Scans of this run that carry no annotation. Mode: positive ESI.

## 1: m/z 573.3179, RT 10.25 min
81.031|177, 125.057|115, 166.051|262, 229.087|70, 243.172|346, 244.183|68, 267.066|238, 323.130|58, 345.242|1000, 346.242|250, 349.145|109, 396.253|277, 397.254|62, 571.268|177

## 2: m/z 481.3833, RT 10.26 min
189.056|51, 213.058|42, 220.106|27, 238.125|29, 243.107|67, 251.069|667, 252.071|60, 259.098|53, 264.073|27, 269.083|75, 329.282|26, 353.301|29, 479.351|123, 481.382|1000

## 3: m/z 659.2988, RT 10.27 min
117.100|52, 157.022|63, 229.086|80, 265.084|168, 266.094|78, 267.090|72, 417.203|1000, 418.208|344, 428.223|107, 473.263|52, 597.151|62, 628.219|59, 657.363|58, 659.298|805

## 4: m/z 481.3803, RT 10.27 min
213.172|9, 251.069|292, 252.069|25, 269.076|56, 270.083|22, 351.175|10, 371.732|9, 407.305|10, 463.358|17, 478.336|11, 479.251|11, 479.352|99, 481.380|1000

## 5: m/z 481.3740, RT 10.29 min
189.056|34, 189.161|18, 191.068|20, 213.057|23, 251.068|587, 252.070|96, 269.077|121, 270.082|27, 283.138|18, 317.190|20, 427.191|18, 464.362|25, 479.349|107, 481.371|1000

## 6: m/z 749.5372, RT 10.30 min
121.099|24, 148.996|36, 203.178|18, 220.070|18, 293.195|15, 323.147|15, 381.041|16, 466.298|16, 621.480|23, 745.457|21, 746.471|61, 747.367|17, 747.495|23, 749.538|1000

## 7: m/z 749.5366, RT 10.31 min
81.067|28, 95.086|31, 148.997|99, 161.136|26, 427.229|35, 467.260|29, 507.399|26, 620.469|40, 621.511|27, 622.574|25, 746.475|126, 747.427|39, 747.477|55, 749.539|1000

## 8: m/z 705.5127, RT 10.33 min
95.086|26, 112.119|15, 149.095|15, 229.086|15, 240.239|18, 251.066|16, 314.265|23, 385.196|17, 492.244|14, 575.492|28, 576.509|136, 577.516|67, 703.492|16, 705.513|1000

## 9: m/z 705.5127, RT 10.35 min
77.028|34, 81.070|45, 229.085|48, 250.158|48, 265.079|43, 345.239|56, 400.198|40, 482.844|36, 575.500|133, 576.507|391, 577.518|182, 578.512|102, 702.340|34, 705.512|1000

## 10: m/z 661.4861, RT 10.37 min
133.098|11, 185.019|14, 189.055|13, 313.147|16, 335.124|20, 339.184|13, 350.144|11, 414.098|11, 465.368|12, 470.340|13, 498.155|22, 658.216|12, 659.475|14, 661.487|1000

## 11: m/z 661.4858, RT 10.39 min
121.102|37, 133.109|22, 213.053|31, 217.116|44, 221.084|23, 229.088|44, 291.220|32, 301.034|24, 334.116|23, 383.971|23, 434.713|22, 440.234|29, 658.435|25, 661.486|1000

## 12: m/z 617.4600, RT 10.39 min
107.087|13, 133.099|20, 217.123|13, 229.097|19, 268.062|15, 272.051|17, 313.276|17, 326.134|13, 349.152|13, 539.986|13, 614.443|60, 615.399|17, 615.457|14, 617.462|1000

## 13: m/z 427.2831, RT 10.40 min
123.040|30, 163.145|33, 269.232|39, 325.216|1000, 326.219|141, 425.220|73, 425.382|83, 427.287|239

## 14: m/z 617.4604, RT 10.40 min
120.091|12, 121.100|12, 172.122|12, 177.121|10, 187.038|11, 217.127|13, 260.165|10, 267.061|12, 293.219|10, 361.251|10, 502.310|10, 614.430|14, 615.340|13, 617.460|1000

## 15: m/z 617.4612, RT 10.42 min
139.074|24, 171.041|24, 194.065|33, 223.150|24, 229.066|24, 241.105|25, 293.138|41, 389.214|28, 405.081|33, 614.243|29, 614.452|54, 615.296|41, 615.336|26, 617.458|1000

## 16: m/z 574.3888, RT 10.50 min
81.032|235, 121.028|296, 125.057|484, 166.051|821, 167.055|118, 243.172|335, 244.176|130, 328.193|199, 345.240|624, 346.245|209, 349.136|132, 396.252|1000, 397.256|224, 574.388|331

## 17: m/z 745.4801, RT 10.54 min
79.052|88, 121.100|113, 148.997|309, 243.179|88, 306.284|198, 365.264|129, 467.377|125, 547.442|91, 566.513|91, 587.449|128, 605.474|96, 619.469|140, 620.475|87, 745.479|1000

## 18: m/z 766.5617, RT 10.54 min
133.105|157, 149.132|170, 175.081|194, 200.201|188, 231.097|161, 258.204|161, 295.244|225, 317.071|157, 350.227|148, 529.281|154, 605.430|154, 645.478|222, 666.484|157, 766.563|1000

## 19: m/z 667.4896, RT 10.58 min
81.029|583, 109.098|190, 125.059|227, 223.083|176, 243.171|569, 251.127|184, 345.239|1000, 346.243|456, 349.144|391, 377.031|187, 501.174|232, 664.321|215, 664.442|238, 665.390|227

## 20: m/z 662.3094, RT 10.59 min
184.013|60, 188.032|106, 196.112|96, 228.137|168, 256.093|93, 306.145|70, 405.301|62, 416.109|103, 432.102|129, 433.114|63, 500.169|448, 501.173|266, 660.421|248, 662.315|1000

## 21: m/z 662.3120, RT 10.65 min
133.104|141, 183.095|135, 198.996|135, 223.101|133, 229.087|199, 283.117|171, 341.148|157, 345.242|146, 403.195|157, 405.296|1000, 427.229|160, 500.169|296, 541.386|141, 662.312|262

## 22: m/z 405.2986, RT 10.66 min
80.951|53, 161.134|81, 190.098|54, 194.126|53, 204.181|72, 243.065|79, 307.132|68, 335.182|74, 336.123|52, 371.104|68, 403.190|161, 403.228|62, 403.269|88, 405.298|1000

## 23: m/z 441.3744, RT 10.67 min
116.075|112, 123.038|112, 151.077|137, 161.138|109, 169.094|107, 191.182|120, 203.995|105, 209.109|140, 211.089|124, 251.123|191, 281.232|118, 399.323|124, 403.198|124, 441.369|1000

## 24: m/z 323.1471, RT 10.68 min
156.108|38, 159.117|33, 191.072|36, 196.997|41, 220.186|50, 255.064|51, 259.099|56, 272.292|35, 273.062|36, 281.080|131, 295.078|49, 297.111|87, 299.087|49, 323.146|1000

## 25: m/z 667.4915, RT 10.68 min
81.033|141, 123.041|100, 125.058|330, 218.127|98, 243.169|362, 345.241|1000, 346.242|466, 349.152|174, 406.300|119, 436.007|92, 445.095|103, 597.422|93, 665.296|143, 665.403|88

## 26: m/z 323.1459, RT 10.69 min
157.065|36, 159.115|55, 213.052|54, 227.070|56, 229.089|42, 233.892|46, 239.072|60, 255.062|75, 281.079|238, 282.090|51, 285.111|53, 297.118|65, 321.126|75, 323.148|1000

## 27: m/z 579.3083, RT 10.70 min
121.031|81, 221.135|79, 248.119|79, 251.072|131, 253.107|81, 253.160|81, 301.026|79, 349.144|506, 465.220|84, 576.390|81, 576.509|198, 577.365|86, 577.524|147, 579.307|1000

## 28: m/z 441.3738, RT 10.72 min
83.086|228, 123.122|246, 127.040|169, 181.081|140, 202.135|147, 205.191|184, 229.091|210, 236.147|191, 327.050|177, 345.068|147, 422.225|143, 439.227|147, 439.846|158, 441.375|1000

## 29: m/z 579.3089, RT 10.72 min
160.128|171, 265.083|458, 267.122|175, 306.112|159, 321.141|191, 324.172|171, 349.149|454, 383.239|179, 396.377|175, 576.419|207, 576.508|203, 577.389|191, 577.521|378, 579.313|1000

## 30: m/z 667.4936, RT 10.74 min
125.058|418, 189.055|153, 226.064|156, 243.170|471, 244.194|161, 345.244|1000, 430.305|298, 456.337|125, 538.507|145, 597.415|134, 598.404|203, 664.337|136, 665.384|178, 665.432|354

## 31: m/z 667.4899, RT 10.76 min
81.031|169, 123.041|98, 125.060|268, 213.080|107, 217.116|158, 243.176|365, 267.062|104, 345.158|117, 345.243|1000, 349.137|144, 430.301|170, 507.176|98, 665.421|150, 665.478|89

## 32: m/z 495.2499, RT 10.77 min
109.099|41, 111.084|34, 128.061|49, 251.070|43, 265.037|33, 265.084|517, 267.095|109, 268.102|66, 270.081|33, 285.107|46, 293.092|32, 335.123|327, 336.129|170, 495.251|1000

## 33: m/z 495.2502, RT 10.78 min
195.100|19, 251.069|60, 265.083|273, 266.086|51, 266.119|20, 267.100|93, 268.102|14, 269.076|16, 335.123|275, 336.127|81, 493.255|16, 493.356|21, 493.400|16, 495.250|1000

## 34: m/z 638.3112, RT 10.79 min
81.068|69, 133.052|70, 161.097|73, 175.040|88, 187.041|76, 187.076|215, 203.070|751, 204.075|79, 232.097|774, 233.100|114, 394.238|1000, 395.240|246, 396.251|71, 638.313|583

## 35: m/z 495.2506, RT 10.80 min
149.135|43, 195.148|48, 213.053|67, 231.094|51, 244.147|44, 251.066|66, 265.087|402, 266.091|88, 267.098|258, 335.125|319, 336.131|170, 464.779|52, 492.255|46, 495.249|1000

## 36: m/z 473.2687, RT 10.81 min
159.045|92, 175.038|96, 187.034|128, 203.038|88, 217.049|132, 229.086|238, 230.084|150, 243.105|280, 251.135|87, 259.097|247, 313.144|1000, 314.151|176, 417.212|129, 473.272|447

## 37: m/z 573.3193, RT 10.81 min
81.032|129, 81.070|59, 109.100|67, 125.055|96, 163.149|69, 166.050|100, 187.076|56, 243.173|351, 261.182|69, 345.240|1000, 346.242|89, 349.139|75, 386.264|54, 394.234|143

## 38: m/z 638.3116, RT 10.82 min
107.084|109, 121.029|82, 175.041|89, 187.073|160, 196.106|65, 203.071|501, 204.072|76, 232.095|390, 245.081|102, 383.177|70, 394.236|1000, 395.240|236, 635.500|139, 638.313|535

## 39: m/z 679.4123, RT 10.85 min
98.061|122, 121.028|505, 166.050|254, 168.081|127, 175.131|101, 180.080|163, 181.089|809, 182.095|232, 196.113|1000, 209.076|84, 233.119|92, 443.337|71, 443.375|77, 679.408|862

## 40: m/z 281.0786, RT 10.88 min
95.084|134, 111.045|182, 113.099|150, 114.092|182, 128.001|113, 141.133|150, 142.026|154, 170.992|130, 187.011|170, 192.909|121, 229.088|178, 241.887|162, 273.255|198, 281.080|1000

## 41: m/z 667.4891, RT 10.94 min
81.030|170, 125.061|241, 217.125|148, 233.194|96, 243.172|545, 323.149|118, 345.241|1000, 346.243|532, 349.137|154, 408.309|118, 488.131|133, 599.420|170, 665.434|222, 665.487|195

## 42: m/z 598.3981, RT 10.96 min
147.044|82, 171.092|81, 181.106|84, 194.092|81, 229.091|110, 297.074|79, 345.263|106, 385.321|81, 587.408|75, 595.389|93, 596.419|73, 596.451|73, 596.594|115, 598.396|1000

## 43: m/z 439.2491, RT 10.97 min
150.138|41, 181.061|41, 183.048|40, 213.077|49, 214.092|38, 237.114|45, 239.147|48, 315.236|46, 327.054|45, 385.311|37, 395.251|38, 437.206|158, 437.349|72, 439.249|1000

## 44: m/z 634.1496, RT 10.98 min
217.124|72, 232.093|42, 250.159|87, 281.054|40, 310.107|139, 311.108|39, 338.103|245, 339.107|43, 340.117|70, 390.141|55, 587.260|183, 588.257|78, 589.260|41, 634.149|1000

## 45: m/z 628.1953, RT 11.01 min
207.030|332, 223.065|511, 225.045|368, 267.001|736, 281.054|444, 285.008|993, 297.085|330, 299.062|616, 310.107|325, 355.072|1000, 356.070|388, 371.101|995, 372.108|630, 373.094|413

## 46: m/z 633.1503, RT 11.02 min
250.162|21, 252.174|42, 280.061|19, 310.107|105, 338.103|114, 340.111|20, 371.102|27, 372.101|19, 373.098|31, 375.116|19, 587.252|24, 589.269|132, 590.267|31, 633.150|1000

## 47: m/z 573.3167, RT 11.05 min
81.030|187, 121.026|161, 123.115|115, 125.055|304, 243.175|408, 244.179|150, 262.255|117, 345.241|1000, 346.240|184, 349.135|114, 552.499|359, 570.504|147, 571.276|118, 571.488|128

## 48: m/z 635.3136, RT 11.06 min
181.090|117, 217.122|141, 252.174|251, 310.107|758, 338.104|823, 339.103|204, 340.115|211, 587.268|124, 589.273|710, 590.272|334, 633.146|205, 633.300|235, 633.476|204, 635.312|1000

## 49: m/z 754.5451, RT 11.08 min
137.058|16, 203.016|15, 293.122|11, 337.164|12, 569.413|14, 609.453|24, 613.467|20, 627.467|18, 642.183|12, 751.473|15, 751.517|27, 752.387|17, 752.541|12, 754.543|1000

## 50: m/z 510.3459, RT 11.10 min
229.085|190, 251.067|220, 252.175|113, 265.084|155, 269.083|127, 281.080|617, 281.134|122, 282.081|106, 299.089|125, 467.343|109, 486.432|106, 499.865|122, 507.175|294, 510.344|1000

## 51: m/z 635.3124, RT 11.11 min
250.157|49, 252.174|348, 280.059|59, 310.108|333, 311.108|48, 338.102|505, 339.108|79, 340.115|63, 589.273|367, 590.277|223, 591.288|42, 633.149|79, 633.480|87, 635.312|1000

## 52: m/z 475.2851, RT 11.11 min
123.115|98, 161.134|63, 187.074|69, 203.035|114, 217.046|99, 251.067|263, 259.097|153, 271.102|84, 297.112|112, 313.144|1000, 314.147|278, 419.226|144, 473.405|107, 475.289|737

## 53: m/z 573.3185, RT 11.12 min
81.031|139, 121.029|87, 125.055|274, 134.058|186, 163.148|161, 183.100|71, 218.120|113, 243.173|279, 345.244|1000, 346.256|114, 347.257|59, 396.266|89, 528.285|57, 560.492|65

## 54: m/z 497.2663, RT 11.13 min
121.028|66, 229.083|78, 238.121|56, 251.068|151, 255.125|52, 265.089|99, 266.090|80, 267.099|230, 361.159|61, 367.159|80, 459.427|58, 495.257|66, 495.391|54, 497.270|1000

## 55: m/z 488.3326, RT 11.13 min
162.986|44, 189.052|70, 213.054|111, 225.112|36, 231.087|45, 243.104|63, 251.816|35, 259.099|49, 277.836|44, 387.840|37, 431.377|38, 485.434|37, 486.287|64, 488.334|1000

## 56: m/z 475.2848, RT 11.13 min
131.043|100, 135.120|124, 215.035|132, 229.085|322, 243.099|103, 245.124|269, 251.070|1000, 252.073|121, 257.072|129, 269.078|438, 313.142|240, 314.143|182, 473.401|187, 475.283|454

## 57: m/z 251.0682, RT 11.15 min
113.064|146, 183.036|120, 195.068|73, 230.012|167, 233.077|167, 235.092|90, 251.070|1000

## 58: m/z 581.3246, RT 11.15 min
211.127|51, 265.087|160, 282.157|36, 301.193|35, 322.099|50, 339.228|39, 340.119|69, 349.143|48, 350.156|54, 383.091|42, 419.214|52, 578.400|36, 579.412|56, 581.326|1000

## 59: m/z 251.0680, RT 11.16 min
99.043|103, 113.058|132, 115.952|81, 146.094|68, 178.041|90, 193.071|94, 193.981|87, 195.070|84, 195.097|97, 205.120|116, 209.079|77, 222.142|81, 245.955|110, 251.067|1000

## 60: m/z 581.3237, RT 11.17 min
110.075|52, 111.006|57, 111.114|55, 222.115|51, 251.131|48, 265.085|175, 266.089|95, 322.182|50, 335.295|53, 401.127|48, 578.511|51, 578.529|59, 579.397|95, 581.326|1000

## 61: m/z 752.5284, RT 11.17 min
117.071|129, 148.997|329, 313.278|151, 335.254|116, 509.418|107, 576.496|313, 577.501|160, 610.439|118, 610.470|124, 627.467|182, 629.479|104, 749.514|473, 750.501|316, 752.533|1000

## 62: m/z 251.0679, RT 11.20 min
80.947|120, 85.067|113, 107.966|189, 123.046|76, 123.089|110, 125.032|88, 139.989|57, 146.972|91, 171.027|97, 224.112|41, 231.125|60, 231.855|88, 236.136|66, 251.066|1000

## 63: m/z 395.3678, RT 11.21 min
83.081|90, 85.099|126, 107.084|175, 133.103|130, 145.099|145, 157.100|167, 159.115|100, 161.134|145, 221.083|94, 228.080|100, 371.711|96, 393.212|181, 393.261|228, 395.369|1000

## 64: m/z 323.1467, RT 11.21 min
119.086|48, 124.119|52, 163.145|51, 183.079|117, 198.064|78, 213.053|51, 218.040|45, 249.109|60, 253.086|53, 271.092|67, 281.080|236, 290.078|50, 312.200|55, 323.148|1000

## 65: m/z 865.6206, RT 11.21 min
187.039|35, 217.115|50, 233.147|48, 269.166|41, 398.119|38, 411.248|56, 476.360|51, 551.364|39, 555.233|36, 641.516|37, 820.226|38, 862.565|45, 863.430|46, 865.622|1000

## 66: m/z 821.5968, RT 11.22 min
95.052|11, 107.084|11, 123.118|12, 147.120|11, 148.996|15, 163.148|13, 252.170|11, 497.274|26, 498.273|20, 499.261|12, 817.536|12, 817.635|14, 819.462|12, 821.597|1000

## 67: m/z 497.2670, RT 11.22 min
79.054|49, 135.119|51, 209.081|69, 221.074|43, 237.113|47, 265.078|91, 266.084|49, 267.104|181, 268.106|61, 335.125|118, 453.221|43, 494.270|50, 495.260|50, 497.267|1000

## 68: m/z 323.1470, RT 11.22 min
137.053|132, 139.097|97, 165.069|66, 202.853|75, 213.055|75, 227.077|132, 233.117|68, 239.070|126, 252.080|80, 281.073|132, 285.115|97, 321.165|71, 321.209|75, 323.144|1000

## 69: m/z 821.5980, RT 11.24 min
149.093|30, 263.101|32, 279.128|30, 317.216|32, 331.870|33, 364.160|31, 365.193|46, 369.187|43, 805.475|37, 817.540|35, 818.547|32, 819.439|41, 819.551|54, 821.594|1000

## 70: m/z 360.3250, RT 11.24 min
99.118|188, 121.023|81, 122.040|83, 127.070|83, 147.115|83, 190.072|88, 199.100|95, 226.961|88, 235.783|88, 259.165|168, 300.037|98, 321.132|93, 324.064|98, 360.329|1000

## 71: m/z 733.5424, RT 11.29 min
95.083|14, 121.029|10, 147.119|13, 163.159|10, 204.157|11, 253.178|13, 306.281|26, 374.326|10, 421.247|9, 552.513|10, 571.518|10, 604.547|13, 644.184|12, 733.542|1000

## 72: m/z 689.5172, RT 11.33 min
107.071|9, 123.082|8, 179.076|10, 229.085|20, 255.122|13, 288.932|9, 334.976|8, 349.144|9, 370.136|12, 517.279|8, 550.503|9, 598.543|18, 687.419|8, 689.515|1000

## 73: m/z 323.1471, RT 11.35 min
123.039|50, 137.052|72, 191.070|57, 207.094|65, 239.077|76, 243.064|47, 249.104|55, 255.061|91, 264.850|51, 271.097|52, 281.083|158, 282.085|80, 297.117|110, 323.148|1000

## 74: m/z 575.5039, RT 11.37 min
81.031|148, 81.067|51, 107.082|48, 109.100|46, 125.059|123, 183.101|76, 243.171|358, 345.239|1000, 346.248|125, 349.142|236, 573.285|130, 573.403|50, 573.494|72, 575.504|258

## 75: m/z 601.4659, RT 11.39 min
83.049|20, 135.118|22, 137.059|22, 157.100|26, 255.209|22, 345.241|32, 346.243|23, 403.212|16, 539.404|36, 598.447|161, 599.286|29, 599.450|111, 599.516|20, 601.465|1000

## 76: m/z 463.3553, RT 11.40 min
85.066|69, 111.119|69, 153.141|53, 167.060|60, 185.892|55, 189.126|66, 207.091|79, 252.877|73, 299.074|82, 304.028|53, 311.183|56, 461.322|111, 461.360|64, 463.354|1000

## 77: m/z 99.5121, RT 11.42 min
78.998|384, 88.003|1000, 90.001|165, 97.009|835, 97.998|179

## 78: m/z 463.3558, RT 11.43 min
107.084|32, 109.100|32, 223.069|46, 225.019|48, 253.136|33, 309.179|38, 317.170|32, 318.110|35, 372.663|45, 407.203|38, 437.841|32, 438.872|36, 461.289|32, 463.356|1000

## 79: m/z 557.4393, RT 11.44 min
233.155|20, 253.105|22, 255.113|15, 285.230|15, 310.103|18, 322.083|17, 327.164|20, 338.100|16, 396.251|42, 396.411|15, 445.786|16, 537.406|16, 555.138|18, 557.439|1000

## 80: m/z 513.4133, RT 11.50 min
242.095|154, 259.094|221, 271.082|139, 273.062|150, 277.135|154, 281.091|268, 283.120|168, 283.264|300, 312.167|229, 361.186|150, 385.301|175, 388.785|164, 511.294|921, 513.414|1000

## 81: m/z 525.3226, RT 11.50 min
81.032|58, 115.075|60, 137.053|54, 229.089|58, 265.072|53, 281.079|64, 342.008|68, 411.652|65, 466.295|54, 522.601|127, 523.244|85, 523.346|56, 523.593|88, 525.325|1000

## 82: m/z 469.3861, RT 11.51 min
123.039|44, 149.093|68, 187.042|48, 189.053|57, 197.118|46, 209.078|38, 222.009|44, 229.079|62, 243.101|127, 288.009|38, 333.220|57, 466.368|36, 467.251|39, 469.389|1000

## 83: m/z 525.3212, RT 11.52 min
109.083|407, 113.058|336, 175.049|429, 203.071|400, 229.080|329, 265.081|1000, 267.101|643, 281.076|321, 281.098|479, 405.160|293, 522.596|743, 523.268|364, 523.352|757, 523.602|407

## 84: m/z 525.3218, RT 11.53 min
123.042|60, 152.116|46, 175.038|39, 235.098|74, 265.084|138, 266.084|60, 280.137|39, 281.080|82, 337.151|38, 485.009|37, 522.592|103, 523.285|43, 523.604|45, 525.324|1000

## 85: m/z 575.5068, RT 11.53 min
81.033|138, 95.087|48, 125.059|233, 166.053|45, 183.098|50, 243.171|224, 244.175|56, 251.068|54, 261.189|79, 345.242|1000, 346.243|124, 349.147|219, 573.287|122, 575.509|379

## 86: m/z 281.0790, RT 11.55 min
84.081|105, 112.089|139, 114.088|139, 123.116|110, 135.117|110, 149.021|148, 149.136|207, 179.099|194, 223.096|105, 243.037|127, 258.087|160, 265.260|148, 279.120|228, 281.076|1000

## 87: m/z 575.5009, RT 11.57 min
81.031|164, 95.085|116, 119.087|117, 125.055|182, 163.073|103, 183.101|106, 243.173|420, 269.086|113, 345.239|1000, 346.244|269, 349.140|433, 396.254|117, 573.487|109, 575.498|344

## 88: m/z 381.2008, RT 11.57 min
165.048|87, 201.056|91, 203.070|87, 207.009|85, 229.096|96, 253.102|91, 255.103|134, 257.083|232, 259.101|100, 261.245|83, 271.094|189, 313.143|1000, 314.138|172, 379.173|136

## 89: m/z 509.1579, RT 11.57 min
91.053|119, 163.953|112, 249.192|122, 251.070|241, 257.264|96, 265.089|124, 266.091|122, 281.079|1000, 299.090|114, 324.111|107, 339.183|102, 401.297|99, 507.172|254, 507.318|127

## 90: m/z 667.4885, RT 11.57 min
81.030|375, 121.100|151, 203.181|211, 243.172|438, 244.174|132, 251.125|109, 331.197|141, 343.145|164, 345.244|1000, 349.144|130, 405.194|109, 500.806|116, 624.381|109, 665.441|125

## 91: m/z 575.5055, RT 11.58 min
81.031|201, 109.102|93, 121.100|109, 138.068|91, 194.939|113, 239.169|91, 243.174|427, 345.240|1000, 346.250|141, 349.147|276, 350.143|101, 572.463|179, 573.496|674, 575.506|781

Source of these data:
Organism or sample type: Citrus sinensis
Instrument: maXis 4G
Preparation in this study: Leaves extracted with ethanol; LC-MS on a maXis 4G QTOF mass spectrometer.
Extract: ethanol
Method: maXis 4G LC-MS
Material: leaf
Title: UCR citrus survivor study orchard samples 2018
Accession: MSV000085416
